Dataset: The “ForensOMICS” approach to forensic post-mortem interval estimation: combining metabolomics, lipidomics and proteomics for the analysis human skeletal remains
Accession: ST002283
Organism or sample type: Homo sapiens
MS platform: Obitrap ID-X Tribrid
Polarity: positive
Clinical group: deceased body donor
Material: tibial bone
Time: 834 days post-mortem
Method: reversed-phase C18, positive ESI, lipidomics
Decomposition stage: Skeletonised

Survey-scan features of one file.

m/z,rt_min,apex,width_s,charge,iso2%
514.351,3.39,3.2e5,7,-,-
496.878,3.39,3.1e5,5,-,-
572.464,3.39,2.7e5,9,-,-
453.399,3.39,2.7e5,6,-,-
968.166,3.39,2.5e5,6,-,-
463.344,3.39,2.4e5,5,-,-
804.606,3.39,2.4e5,10,-,-
666.494,3.39,2.3e5,3,-,-
966.695,3.39,2.2e5,5,-,-
985.577,3.41,7.8e5,5,1,-
499.333,3.41,3.6e5,6,1,-
1022.668,3.41,2.6e5,4,1,-
512.336,3.41,2.5e5,6,-,-
965.601,3.41,2.4e5,6,-,-
665.522,3.42,1.1e6,6,1,8
682.548,3.42,7.6e5,5,1,-
558.406,3.42,3.6e5,6,-,-
370.311,3.42,2.9e5,6,1,-
583.411,3.44,2.7e5,9,-,-
383.364,3.45,5.0e5,6,1,-
603.493,3.45,4.3e5,6,-,-
592.493,3.45,3.6e5,11,-,-
534.388,3.45,2.9e5,2,-,-
953.674,3.45,2.3e5,5,1,-
409.379,3.46,6.7e5,6,1,-
524.453,3.46,5.6e5,7,-,-
471.338,3.46,4.9e5,6,1,-
474.864,3.47,2.7e5,7,-,-
602.489,3.49,9.5e5,6,-,-
405.327,3.50,5.8e5,8,1,-
821.570,3.50,4.8e5,7,-,-
526.395,3.50,4.7e5,8,-,-
902.127,3.50,4.2e5,5,-,-
876.661,3.50,3.3e5,6,1,-
761.547,3.50,2.4e5,6,1,-
756.033,3.51,1.1e6,7,-,-
461.484,3.51,1.1e6,5,1,-
659.514,3.51,1.0e6,7,1,-
422.385,3.51,9.8e5,6,-,-
452.395,3.51,9.0e5,7,-,-
702.214,3.51,8.7e5,5,1,42
466.411,3.51,8.5e5,5,1,-
510.437,3.51,8.4e5,5,1,-
557.915,3.51,7.6e5,5,-,-
523.499,3.51,7.5e5,5,1,-
584.437,3.51,7.2e5,7,-,-
628.463,3.51,6.3e5,6,-,-
814.576,3.51,6.1e5,6,-,-
448.340,3.51,6.0e5,4,2,-
584.474,3.51,6.0e5,5,-,-
628.500,3.51,5.6e5,5,1,-
452.359,3.51,4.7e5,7,-,-
576.412,3.51,4.5e5,3,1,-
878.640,3.51,4.3e5,5,-,-
592.420,3.51,4.1e5,15,3,-
436.400,3.51,4.0e5,17,-,-
394.332,3.51,3.8e5,5,-,-
554.463,3.51,3.7e5,7,1,-
658.475,3.51,3.5e5,3,-,-
622.441,3.51,3.5e5,3,-,-
713.518,3.51,3.4e5,4,-,-
539.050,3.51,3.1e5,25,-,-
541.451,3.51,3.1e5,7,-,-
636.446,3.51,3.0e5,15,-,-
524.375,3.51,3.0e5,8,-,-
909.648,3.51,2.9e5,3,-,-
510.034,3.51,2.8e5,8,-,-
835.620,3.51,2.7e5,6,-,-
612.428,3.51,2.7e5,5,-,-
637.114,3.51,2.6e5,3,-,-
470.853,3.51,2.6e5,5,-,-
684.561,3.51,2.6e5,13,-,-
642.445,3.51,2.5e5,5,-,-
744.584,3.51,2.5e5,7,-,-
642.479,3.51,2.4e5,10,-,-
558.418,3.51,2.4e5,6,-,-
764.626,3.51,2.3e5,3,-,-
708.564,3.52,9.5e5,5,1,-
461.364,3.52,8.4e5,3,2,-
730.245,3.52,6.5e5,5,1,49
577.744,3.52,4.9e5,12,-,-
354.280,3.52,3.6e5,5,-,-
445.121,3.52,2.3e5,4,-,-
691.537,3.53,9.8e5,5,1,20
597.752,3.54,2.3e5,11,-,-
480.426,3.55,4.8e5,5,-,-
534.406,3.55,3.4e5,5,-,-
620.500,3.55,3.2e5,7,-,-
977.611,3.55,2.6e5,9,1,-
580.369,3.56,3.7e5,6,-,-
481.473,3.59,2.6e5,6,1,-
547.520,3.62,3.6e5,7,1,-
537.514,3.62,3.4e5,4,1,-
1003.627,3.62,2.8e5,5,-,-
710.579,3.63,3.7e5,4,1,-
636.781,3.63,3.3e5,11,-,-
717.522,3.63,3.2e5,3,1,-
554.060,3.63,3.2e5,5,-,-
682.548,3.63,2.9e5,5,1,-
651.122,3.63,2.8e5,2,-,-
